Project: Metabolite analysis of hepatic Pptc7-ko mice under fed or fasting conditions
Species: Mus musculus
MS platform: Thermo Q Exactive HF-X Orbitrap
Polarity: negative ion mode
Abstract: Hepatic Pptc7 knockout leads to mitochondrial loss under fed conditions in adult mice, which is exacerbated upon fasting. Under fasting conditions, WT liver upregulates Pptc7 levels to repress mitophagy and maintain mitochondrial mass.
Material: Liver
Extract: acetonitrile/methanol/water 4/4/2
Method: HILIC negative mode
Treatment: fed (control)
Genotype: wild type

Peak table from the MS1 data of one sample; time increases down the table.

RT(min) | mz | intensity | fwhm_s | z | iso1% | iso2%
0.65 | 761.4962 | 6.6e5 | 6 | - | - | -
0.65 | 331.1861 | 6.3e5 | 6 | - | - | -
0.65 | 812.5380 | 5.9e5 | 5 | - | - | -
0.65 | 377.2361 | 5.9e5 | 13 | - | - | -
0.66 | 82.9531 | 4.4e6 | 3 | - | - | -
0.66 | 246.9400 | 1.6e6 | 5 | - | - | -
0.66 | 108.9951 | 9.1e5 | 6 | - | - | -
0.66 | 286.9117 | 6.9e5 | 4 | - | - | -
0.67 | 84.9501 | 1.8e6 | 4 | - | - | -
0.67 | 138.9519 | 8.0e5 | 3 | - | - | -
0.67 | 434.2368 | 8.0e5 | 4 | - | - | -
0.67 | 330.9631 | 6.1e5 | 8 | - | - | -
0.68 | 432.2208 | 3.3e6 | 4 | 1 | 24 | -
0.68 | 358.9623 | 1.2e6 | 4 | - | - | -
0.68 | 437.2402 | 1.1e6 | 11 | 1 | 23 | -
0.68 | 210.9620 | 6.3e5 | 8 | - | - | -
0.69 | 386.2371 | 1.4e6 | 3 | - | - | -
0.69 | 227.9819 | 1.3e6 | 5 | - | - | -
0.69 | 362.2372 | 9.0e5 | 6 | - | - | -
0.69 | 388.2527 | 8.1e5 | 3 | - | - | -
0.69 | 132.9225 | 6.0e5 | 10 | - | - | -
0.70 | 172.9398 | 3.9e6 | 4 | - | - | -
0.70 | 112.6904 | 1.3e6 | 5 | - | - | -
0.70 | 174.9357 | 8.1e5 | 3 | - | - | -
0.70 | 101.9328 | 7.1e5 | 8 | - | - | -
0.70 | 131.9433 | 6.9e5 | 9 | - | - | -
0.71 | 130.9431 | 5.2e6 | 9 | - | - | -
0.71 | 213.9632 | 4.2e6 | 4 | - | - | -
0.71 | 157.1225 | 3.6e6 | 4 | 1 | 14 | -
0.71 | 112.6269 | 1.0e6 | 4 | - | - | -
0.71 | 112.4321 | 7.3e5 | 3 | - | - | -
0.71 | 356.1898 | 7.0e5 | 4 | - | - | -
0.72 | 212.0051 | 4.0e6 | 4 | - | - | -
0.72 | 627.4991 | 3.4e6 | 3 | 1 | 50 | -
0.72 | 135.9700 | 3.2e6 | 38 | - | - | -
0.72 | 337.0385 | 2.4e6 | 6 | - | - | -
0.72 | 271.2277 | 2.0e6 | 4 | 1 | 14 | -
0.72 | 354.1742 | 1.9e6 | 4 | 1 | 21 | -
0.72 | 332.1897 | 1.9e6 | 4 | - | - | -
0.72 | 330.1742 | 1.3e6 | 4 | - | - | -
0.72 | 134.8936 | 1.0e6 | 5 | - | - | -
0.72 | 375.2202 | 6.1e5 | 12 | - | - | -
0.72 | 344.1533 | 5.8e5 | 6 | - | - | -
0.73 | 143.1069 | 1.4e6 | 4 | - | - | -
0.73 | 115.9195 | 1.3e6 | 9 | - | - | -
0.73 | 88.0393 | 7.6e5 | 46 | - | - | -
0.74 | 105.9191 | 2.9e6 | 3 | - | - | -
0.74 | 202.0537 | 2.3e6 | 4 | - | - | -
0.74 | 304.1585 | 1.2e6 | 4 | - | - | -
0.74 | 103.9199 | 1.0e6 | 3 | - | - | -
0.74 | 372.1846 | 1.0e6 | 4 | - | - | -
0.74 | 228.0004 | 7.9e5 | 8 | - | - | -
0.74 | 271.2065 | 7.1e5 | 3 | - | - | -
0.74 | 113.0613 | 3.5e6 | 2 | - | - | -
0.74 | 253.1806 | 7.7e5 | 5 | - | - | -
0.74 | 154.8756 | 6.8e5 | 5 | - | - | -
0.75 | 243.1962 | 1.3e6 | 3 | - | - | -
0.75 | 202.9849 | 7.3e5 | 4 | - | - | -
0.76 | 736.5207 | 4.0e6 | 4 | 1 | 45 | -
0.76 | 353.0333 | 1.9e6 | 3 | - | - | -
0.76 | 260.0232 | 1.8e6 | 4 | - | - | -
0.76 | 158.9408 | 1.4e6 | 3 | - | - | -
0.76 | 252.0366 | 9.3e5 | 4 | - | - | -
0.76 | 158.9515 | 8.7e5 | 5 | - | - | -
0.76 | 273.9672 | 6.6e5 | 4 | - | - | -
0.77 | 85.0033 | 2.1e6 | 41 | - | - | -
0.77 | 865.5027 | 1.4e6 | 4 | 1 | 48 | 23
0.77 | 96.0080 | 7.7e5 | 6 | - | - | -
0.77 | 368.1534 | 6.4e5 | 4 | - | - | -
0.78 | 435.2021 | 1.5e6 | 3 | - | - | -
0.78 | 182.0451 | 1.3e6 | 4 | - | - | -
0.78 | 257.9897 | 1.2e6 | 7 | - | - | -
0.78 | 228.0695 | 1.1e6 | 3 | - | - | -
0.78 | 115.0754 | 9.4e5 | 6 | - | - | -
0.78 | 215.1648 | 8.1e5 | 5 | - | - | -
0.78 | 316.1221 | 6.2e5 | 4 | - | - | -
0.78 | 276.1272 | 5.9e5 | 4 | - | - | -
0.79 | 293.1757 | 4.1e6 | 3 | 1 | 16 | -
0.79 | 370.8684 | 3.2e6 | 13 | - | - | -
0.79 | 171.1018 | 2.5e6 | 13 | 1 | 13 | -
0.79 | 499.3093 | 2.0e6 | 3 | 1 | 37 | -
0.79 | 174.9539 | 2.0e6 | 55 | - | - | -
0.79 | 817.5028 | 1.4e6 | 5 | 1 | 73 | -
0.79 | 494.2947 | 1.4e6 | 3 | 1 | 22 | -
0.79 | 236.1050 | 1.3e6 | 3 | - | - | -
0.79 | 332.1535 | 1.1e6 | 4 | - | - | -
0.79 | 221.1543 | 1.1e6 | 4 | - | - | -
0.79 | 471.1150 | 9.0e5 | 3 | - | - | -
0.79 | 348.1484 | 8.6e5 | 4 | - | - | -
0.79 | 210.9311 | 8.5e5 | 14 | - | - | -
0.79 | 430.8352 | 7.9e5 | 9 | 1 | 32 | -
0.79 | 365.9600 | 7.3e5 | 4 | - | - | -
0.79 | 287.9941 | 6.6e5 | 11 | - | - | -
0.79 | 346.1692 | 6.0e5 | 10 | - | - | -
0.79 | 365.2671 | 5.9e5 | 16 | - | - | -
0.80 | 173.9566 | 2.9e6 | 55 | 1 | 15 | -
0.80 | 267.1600 | 2.1e6 | 13 | 1 | 18 | -
0.80 | 188.0380 | 1.7e6 | 4 | - | - | -
0.80 | 349.2018 | 1.6e6 | 6 | 1 | 20 | -
0.80 | 819.5178 | 1.4e6 | 4 | 1 | 64 | -
0.80 | 501.3224 | 1.4e6 | 5 | 1 | 37 | -
0.80 | 127.0139 | 1.0e6 | 4 | - | - | -
0.80 | 130.9562 | 6.1e5 | 17 | - | - | -
0.81 | 209.9895 | 8.3e5 | 4 | - | - | -
0.82 | 232.9786 | 4.4e6 | 55 | - | - | -
0.82 | 248.9387 | 3.8e6 | 3 | - | - | -
0.82 | 336.9093 | 1.5e6 | 49 | - | - | -
0.82 | 351.2183 | 1.5e6 | 38 | - | - | -
0.82 | 492.2789 | 1.3e6 | 5 | 1 | 29 | -
0.82 | 396.9304 | 1.2e6 | 48 | - | - | -
0.82 | 101.0233 | 9.8e5 | 7 | - | - | -
0.82 | 480.2788 | 8.1e5 | 6 | 1 | 29 | -
0.82 | 250.9346 | 6.9e5 | 3 | - | - | -
0.83 | 84.9501 | 3.6e6 | 12 | - | - | -
0.83 | 254.9607 | 3.4e6 | 56 | - | - | -
0.83 | 476.2475 | 2.2e6 | 4 | 1 | 27 | -
0.83 | 270.2074 | 1.7e6 | 5 | 1 | 17 | -
0.83 | 482.2945 | 1.3e6 | 6 | 1 | 32 | -
0.83 | 474.2324 | 1.2e6 | 6 | 1 | 34 | -
0.83 | 155.9460 | 7.2e5 | 44 | - | - | -
0.83 | 336.9635 | 6.4e5 | 37 | - | - | -
0.84 | 335.2225 | 1.2e6 | 9 | 1 | 24 | -
0.84 | 250.1116 | 7.5e5 | 5 | - | - | -
0.85 | 771.5178 | 9.7e5 | 3 | 1 | 53 | -
0.85 | 293.2124 | 7.4e5 | 5 | - | - | -
0.85 | 276.9426 | 6.7e5 | 39 | - | - | -
0.85 | 192.9805 | 6.0e5 | 9 | - | - | -
0.86 | 253.1442 | 1.2e6 | 19 | - | - | -
0.86 | 769.5025 | 7.3e5 | 3 | 1 | 65 | -
0.86 | 478.2633 | 6.2e5 | 7 | - | - | -
0.86 | 137.0235 | 2.5e6 | 7 | - | - | -
0.86 | 180.8781 | 9.2e5 | 6 | - | - | -
0.86 | 295.2276 | 8.5e5 | 7 | - | - | -
0.87 | 142.9523 | 4.5e6 | 3 | - | - | -
0.87 | 138.9397 | 2.8e6 | 2 | - | - | -
0.87 | 178.8797 | 2.1e6 | 6 | - | - | -
0.87 | 193.9499 | 1.2e6 | 4 | - | - | -
0.87 | 148.9057 | 1.1e6 | 8 | - | - | -
0.87 | 139.9778 | 9.3e5 | 3 | - | - | -
0.88 | 146.9075 | 2.5e6 | 9 | - | - | -
0.88 | 157.9000 | 1.9e6 | 4 | - | - | -
0.89 | 236.0594 | 3.3e6 | 8 | 1 | 9 | -
0.89 | 239.1649 | 1.3e6 | 11 | - | - | -
0.89 | 241.1806 | 1.2e6 | 13 | - | - | -
0.89 | 90.0008 | 7.2e5 | 4 | - | - | -
0.89 | 83.0240 | 6.7e5 | 8 | - | - | -
0.89 | 340.1179 | 6.5e5 | 2 | - | - | -
0.90 | 311.0608 | 3.9e6 | 3 | 1 | 8 | -
0.90 | 314.0353 | 2.9e6 | 3 | - | - | -
0.90 | 186.0513 | 2.6e6 | 3 | - | - | -
0.90 | 349.9830 | 2.0e6 | 6 | 1 | 14 | 13
0.90 | 360.1962 | 1.7e6 | 9 | - | - | -
0.90 | 159.1017 | 1.3e6 | 20 | - | - | -
0.90 | 154.0249 | 1.3e6 | 3 | - | - | -
0.90 | 481.1045 | 8.1e5 | 2 | - | - | -
0.90 | 333.1850 | 7.8e5 | 8 | - | - | -
0.90 | 178.0537 | 7.8e5 | 6 | - | - | -
0.90 | 206.9963 | 7.6e5 | 6 | - | - | -
0.90 | 484.9714 | 6.4e5 | 3 | - | - | -
0.91 | 227.9824 | 8.5e5 | 9 | - | - | -
0.91 | 305.1715 | 6.6e5 | 15 | - | - | -
0.95 | 125.0346 | 7.4e5 | 4 | - | - | -
0.95 | 231.9431 | 7.2e5 | 6 | - | - | -
0.96 | 244.8968 | 3.8e6 | 4 | - | - | -
0.96 | 360.1297 | 3.4e6 | 4 | 1 | 15 | -
0.96 | 163.0603 | 3.1e6 | 4 | - | - | -
0.96 | 333.1108 | 2.0e6 | 4 | 1 | 15 | 29
0.96 | 340.1398 | 1.3e6 | 3 | - | - | -
0.97 | 308.0113 | 1.3e6 | 3 | - | - | -
0.99 | 96.9590 | 2.9e6 | 7 | - | - | -
0.99 | 213.0432 | 7.1e5 | 5 | - | - | -
0.99 | 532.3030 | 1.1e6 | 9 | - | - | -
1.00 | 257.1755 | 1.8e6 | 16 | 1 | 19 | -
1.00 | 283.1184 | 6.1e5 | 5 | - | - | -
1.00 | 143.0704 | 5.8e5 | 24 | - | - | -
1.01 | 455.1378 | 8.4e5 | 5 | - | - | -
1.02 | 531.2996 | 3.6e6 | 9 | - | - | -
1.02 | 205.0347 | 2.9e6 | 17 | 1 | 9 | -
1.02 | 324.1788 | 1.6e6 | 14 | - | - | -
1.02 | 264.1578 | 1.6e6 | 14 | - | - | -
1.02 | 213.1490 | 1.2e6 | 5 | - | - | -
1.02 | 222.0800 | 1.1e6 | 7 | - | - | -
1.02 | 217.0170 | 9.0e5 | 6 | - | - | -
1.02 | 243.1023 | 8.8e5 | 9 | - | - | -
1.02 | 215.1647 | 7.4e5 | 8 | - | - | -
1.02 | 473.3269 | 7.3e5 | 8 | 1 | 44 | -
1.02 | 416.1412 | 6.3e5 | 9 | - | - | -
1.03 | 177.0396 | 4.5e6 | 4 | 1 | 9 | -
1.03 | 228.1601 | 3.9e6 | 7 | 1 | 13 | -
1.03 | 135.0441 | 3.8e6 | 13 | 1 | 11 | -
1.03 | 232.9613 | 2.3e6 | 5 | - | - | -
1.03 | 255.1598 | 1.5e6 | 11 | - | - | -
1.03 | 185.1175 | 1.2e6 | 11 | - | - | -
1.03 | 87.0077 | 1.2e6 | 17 | - | - | -
1.03 | 268.0308 | 1.1e6 | 14 | - | - | -
1.03 | 187.1332 | 1.0e6 | 10 | - | - | -
1.03 | 236.1322 | 7.7e5 | 5 | - | - | -
1.03 | 209.0661 | 6.8e5 | 7 | - | - | -
1.03 | 529.2839 | 6.5e5 | 8 | - | - | -
1.04 | 137.0347 | 1.2e6 | 6 | - | - | -
1.04 | 114.0186 | 7.9e5 | 6 | - | - | -
1.07 | 244.8967 | 2.0e6 | 4 | - | - | -
1.07 | 356.1029 | 1.1e6 | 4 | - | - | -
1.07 | 119.9459 | 6.9e5 | 65 | - | - | -
1.07 | 244.0281 | 6.3e5 | 5 | - | - | -
1.08 | 515.3045 | 2.9e6 | 5 | 1 | 28 | -
1.08 | 251.0153 | 1.2e6 | 5 | - | - | -
1.08 | 407.2799 | 9.9e5 | 28 | 1 | 34 | -
1.09 | 115.0390 | 4.0e6 | 13 | 1 | 6 | -
1.09 | 119.9750 | 2.4e6 | 3 | - | - | -
1.09 | 494.2579 | 1.8e6 | 10 | 1 | 33 | -
1.09 | 243.0441 | 1.8e6 | 10 | - | - | -
1.09 | 189.0332 | 7.7e5 | 8 | - | - | -
1.09 | 296.0819 | 6.0e5 | 4 | - | - | -
1.10 | 773.5337 | 1.7e6 | 5 | 1 | 45 | -
1.10 | 245.0154 | 6.7e5 | 8 | - | - | -
1.10 | 211.0582 | 6.5e5 | 9 | - | - | -
1.11 | 359.1860 | 2.3e6 | 7 | 1 | 21 | -
1.11 | 745.5024 | 1.5e6 | 5 | 1 | 56 | -
1.11 | 305.0819 | 1.1e6 | 7 | - | - | -
1.11 | 288.0215 | 6.4e5 | 11 | - | - | -
1.11 | 390.1589 | 6.2e5 | 10 | - | - | -
1.11 | 153.9806 | 4.5e6 | 6 | - | - | -
1.11 | 130.0580 | 1.5e6 | 9 | - | - | -
1.11 | 80.9641 | 7.8e5 | 7 | - | - | -
1.14 | 599.3199 | 2.5e6 | 74 | - | - | -
1.14 | 140.9074 | 9.7e5 | 7 | - | - | -
1.14 | 513.5278 | 9.0e5 | 4 | - | - | -
1.14 | 154.8758 | 8.2e5 | 5 | - | - | -
1.14 | 209.0449 | 6.2e5 | 25 | - | - | -
1.15 | 301.1038 | 3.8e6 | 8 | 1 | 12 | -
1.15 | 277.0593 | 2.2e6 | 6 | 1 | 14 | 30
1.15 | 345.2066 | 1.3e6 | 11 | - | - | -
1.15 | 171.0113 | 1.1e6 | 9 | - | - | -
1.15 | 186.1128 | 1.1e6 | 8 | - | - | -
1.15 | 103.0390 | 6.3e5 | 56 | - | - | -
1.16 | 164.0378 | 5.3e6 | 13 | 1 | 6 | -
1.16 | 119.9750 | 4.1e6 | 9 | - | - | -
1.16 | 102.0186 | 8.0e5 | 51 | - | - | -
1.16 | 430.8350 | 7.5e5 | 35 | 1 | 36 | -
1.16 | 120.0373 | 6.8e5 | 51 | - | - | -
1.16 | 210.9310 | 6.0e5 | 31 | - | - | -
1.17 | 308.0997 | 4.5e6 | 9 | 1 | 16 | -
1.17 | 284.0553 | 1.1e6 | 5 | - | - | -
1.17 | 75.0076 | 6.3e5 | 57 | - | - | -
1.18 | 311.0743 | 1.9e6 | 10 | 1 | 11 | -
1.18 | 166.0500 | 7.3e5 | 12 | - | - | -
1.18 | 386.0227 | 5.8e5 | 9 | - | - | -
1.19 | 414.8868 | 1.6e6 | 54 | - | - | -
1.19 | 474.8534 | 1.3e6 | 51 | - | - | -
1.19 | 135.0495 | 1.3e6 | 8 | - | - | -
1.19 | 396.8760 | 6.8e5 | 51 | - | - | -
1.19 | 534.8200 | 6.2e5 | 36 | - | - | -
1.20 | 167.9309 | 1.4e6 | 6 | - | - | -
1.20 | 242.0124 | 5.9e5 | 10 | - | - | -
1.20 | 291.0845 | 5.9e5 | 9 | - | - | -
1.21 | 94.9796 | 3.4e6 | 59 | - | - | -
1.21 | 115.0026 | 2.7e6 | 6 | - | - | -
1.24 | 85.0284 | 6.1e5 | 20 | - | - | -
1.25 | 129.0183 | 3.3e6 | 19 | - | - | -
1.25 | 220.0279 | 7.4e5 | 18 | - | - | -
1.26 | 126.9040 | 5.7e6 | 4 | - | - | -
1.26 | 211.0211 | 1.0e6 | 16 | - | - | -
1.27 | 117.0546 | 1.3e6 | 5 | - | - | -
1.29 | 142.0193 | 2.2e6 | 18 | - | - | -
1.29 | 85.0032 | 1.7e6 | 3 | - | - | -
1.30 | 95.9334 | 1.2e6 | 5 | - | - | -
1.30 | 111.9563 | 7.6e5 | 5 | - | - | -
1.30 | 147.9455 | 7.0e5 | 39 | - | - | -
1.31 | 195.9349 | 1.3e6 | 5 | - | - | -
1.31 | 371.8679 | 8.7e5 | 36 | - | - | -
1.32 | 135.9699 | 2.7e6 | 4 | - | - | -
1.32 | 206.0122 | 9.2e5 | 16 | - | - | -
1.35 | 597.2467 | 6.1e5 | 9 | - | - | -
1.37 | 85.0032 | 2.0e6 | 11 | - | - | -
1.38 | 235.9531 | 3.6e6 | 42 | - | - | -
1.38 | 594.2718 | 1.8e6 | 21 | - | - | -
1.38 | 158.9381 | 1.6e6 | 76 | - | - | -
1.38 | 511.5167 | 7.2e5 | 7 | - | - | -
1.39 | 136.9902 | 1.7e6 | 48 | - | - | -
1.41 | 99.0077 | 2.1e6 | 20 | - | - | -
1.41 | 79.9563 | 7.8e5 | 13 | - | - | -
1.42 | 119.9750 | 4.6e6 | 18 | - | - | -
1.42 | 135.9700 | 2.9e6 | 5 | - | - | -
1.42 | 116.0243 | 1.6e6 | 60 | - | - | -
1.42 | 313.9306 | 1.2e6 | 36 | - | - | -
1.42 | 80.9641 | 8.3e5 | 12 | - | - | -
1.42 | 572.8051 | 7.2e5 | 36 | - | - | -
1.42 | 142.9634 | 5.9e5 | 10 | - | - | -
1.43 | 232.9612 | 2.3e6 | 7 | - | - | -
1.43 | 512.8381 | 8.7e5 | 36 | - | - | -
1.43 | 84.9501 | 3.2e6 | 17 | - | - | -
1.44 | 227.9966 | 8.1e5 | 5 | - | - | -
1.45 | 501.2884 | 1.6e6 | 19 | - | - | -
1.47 | 99.0077 | 2.0e6 | 6 | - | - | -
1.47 | 91.0291 | 1.1e6 | 42 | - | - | -
1.48 | 497.5672 | 8.8e5 | 12 | 1 | 28 | -
1.48 | 499.0018 | 6.2e5 | 12 | - | - | -
1.50 | 115.0390 | 5.0e6 | 22 | 1 | 6 | -
1.50 | 175.0174 | 7.8e5 | 12 | - | - | -
1.50 | 287.0882 | 2.4e6 | 17 | 1 | 13 | -
1.50 | 447.1341 | 1.4e6 | 17 | - | - | -
1.50 | 263.0438 | 1.1e6 | 10 | - | - | -
1.50 | 184.0607 | 7.5e5 | 16 | - | - | -
1.51 | 135.9700 | 2.9e6 | 7 | - | - | -
1.51 | 123.9010 | 1.4e6 | 41 | - | - | -
1.51 | 365.0110 | 6.1e5 | 8 | - | - | -
1.53 | 194.0485 | 2.0e6 | 20 | 1 | 9 | -
1.53 | 177.0331 | 7.1e5 | 10 | - | - | -
1.54 | 101.0233 | 2.1e6 | 16 | - | - | -
1.54 | 150.0220 | 1.6e6 | 16 | - | - | -
1.54 | 279.9952 | 1.5e6 | 5 | - | - | -
1.55 | 580.2925 | 3.9e6 | 19 | 1 | 30 | -
1.59 | 245.8943 | 5.9e5 | 6 | - | - | -
1.60 | 583.2669 | 3.5e6 | 6 | 1 | 32 | 6
1.60 | 162.9390 | 2.6e6 | 7 | - | - | -
1.60 | 599.2626 | 2.6e6 | 6 | 1 | 27 | 8
1.60 | 316.9208 | 1.7e6 | 5 | - | - | -
1.60 | 401.8984 | 1.4e6 | 5 | - | - | -
1.60 | 668.2445 | 1.0e6 | 5 | 1 | 30 | -
1.60 | 243.8989 | 1.0e6 | 8 | - | - | -
1.60 | 124.9830 | 9.1e5 | 5 | - | - | -
1.60 | 198.9035 | 8.8e5 | 7 | - | - | -
1.60 | 294.9849 | 6.9e5 | 7 | - | - | -
1.60 | 317.9019 | 6.7e5 | 9 | - | - | -
1.61 | 161.9127 | 3.0e6 | 5 | - | - | -
1.61 | 231.9430 | 2.8e6 | 5 | - | - | -
1.61 | 209.9484 | 1.5e6 | 6 | 1 | 12 | 18
1.61 | 417.8730 | 7.6e5 | 5 | - | - | -
1.61 | 684.2416 | 7.3e5 | 4 | 1 | 36 | -
1.61 | 486.8762 | 7.1e5 | 5 | - | - | -
1.61 | 147.9620 | 6.5e5 | 11 | - | - | -
1.61 | 159.9644 | 6.1e5 | 42 | - | - | -
1.61 | 332.8948 | 5.9e5 | 5 | - | - | -
1.62 | 134.8936 | 1.1e6 | 8 | - | - | -
1.62 | 212.9082 | 8.2e5 | 6 | - | - | -
1.62 | 597.2470 | 8.6e5 | 6 | 1 | 38 | -
1.63 | 484.2733 | 7.8e5 | 18 | - | - | -
1.65 | 135.9700 | 2.8e6 | 4 | - | - | -
1.66 | 85.0033 | 1.5e6 | 6 | - | - | -
1.67 | 494.2583 | 9.6e5 | 16 | - | - | -
1.68 | 232.9613 | 6.7e5 | 6 | - | - | -
1.69 | 227.9967 | 1.0e6 | 6 | - | - | -
1.69 | 151.0061 | 9.3e5 | 11 | - | - | -
1.72 | 449.1498 | 2.2e6 | 10 | 1 | 23 | -
1.72 | 377.0909 | 1.8e6 | 19 | 1 | 22 | -
1.72 | 225.9667 | 1.2e6 | 10 | - | - | -
1.72 | 513.5299 | 9.8e5 | 4 | - | - | -
1.73 | 84.9501 | 3.5e6 | 18 | - | - | -
1.73 | 208.0465 | 2.1e6 | 11 | - | - | -
1.73 | 116.9334 | 1.6e6 | 45 | - | - | -
1.73 | 115.0026 | 7.2e5 | 18 | - | - | -
1.75 | 114.9352 | 3.5e6 | 47 | - | - | -
1.76 | 407.2800 | 1.3e6 | 9 | 1 | 30 | -
1.77 | 72.9920 | 1.8e6 | 3 | - | - | -
1.77 | 337.0384 | 1.3e6 | 6 | 1 | 15 | -
1.77 | 123.9010 | 1.2e6 | 11 | - | - | -
1.77 | 206.0122 | 6.4e5 | 12 | - | - | -
1.78 | 99.0077 | 2.2e6 | 12 | - | - | -
1.79 | 479.2645 | 6.3e5 | 15 | - | - | -
1.81 | 503.2659 | 1.7e6 | 13 | 1 | 27 | -
1.81 | 91.0290 | 9.4e5 | 2 | - | - | -
1.82 | 80.9641 | 1.4e6 | 7 | - | - | -
1.82 | 79.9563 | 1.4e6 | 14 | - | - | -
1.82 | 241.9406 | 9.8e5 | 5 | - | - | -
1.83 | 72.9920 | 3.7e6 | 7 | - | - | -
1.83 | 157.9619 | 1.5e6 | 6 | - | - | -
1.84 | 515.0291 | 1.3e6 | 8 | 1 | 31 | -
1.87 | 111.0189 | 1.6e6 | 7 | - | - | -
1.87 | 100.0030 | 1.4e6 | 10 | - | - | -
1.87 | 91.0291 | 9.1e5 | 3 | - | - | -
1.87 | 457.2805 | 1.3e6 | 14 | 1 | 30 | -
1.88 | 99.0077 | 2.7e6 | 3 | - | - | -
1.90 | 455.2651 | 1.6e6 | 15 | 1 | 30 | -
1.90 | 554.3151 | 9.2e5 | 16 | 1 | 29 | -
1.90 | 209.0449 | 6.5e5 | 30 | - | - | -
1.90 | 612.2601 | 6.3e5 | 11 | - | - | -
1.91 | 399.2022 | 9.2e5 | 13 | - | - | -
1.91 | 431.2647 | 6.7e5 | 14 | - | - | -
1.92 | 200.0016 | 5.3e6 | 7 | - | - | -
1.92 | 514.5056 | 9.1e5 | 8 | - | - | -
1.94 | 99.0077 | 2.8e6 | 3 | - | - | -
1.94 | 85.0033 | 2.3e6 | 16 | - | - | -
1.94 | 515.0519 | 1.1e6 | 5 | 1 | 33 | -
1.94 | 143.0704 | 8.9e5 | 5 | - | - | -
1.95 | 514.0694 | 1.1e6 | 11 | 1 | 36 | -
1.95 | 145.0497 | 9.7e5 | 5 | - | - | -
1.95 | 165.0548 | 9.1e5 | 12 | - | - | -
1.95 | 244.1372 | 9.1e5 | 11 | - | - | -
1.95 | 514.4870 | 8.4e5 | 10 | - | - | -
1.95 | 159.1018 | 2.1e6 | 6 | - | - | -
1.95 | 286.0413 | 7.1e5 | 51 | - | - | -
1.96 | 517.2844 | 5.2e6 | 15 | 1 | 19 | 5
1.96 | 351.2178 | 4.3e6 | 9 | 1 | 20 | -
1.96 | 84.9501 | 3.7e6 | 4 | - | - | -
1.96 | 208.0643 | 2.2e6 | 16 | - | - | -
1.96 | 514.4960 | 1.1e6 | 6 | - | - | -
1.96 | 514.0605 | 8.9e5 | 6 | - | - | -
1.96 | 528.2637 | 8.2e5 | 31 | - | - | -
1.96 | 600.3243 | 8.1e5 | 40 | - | - | -
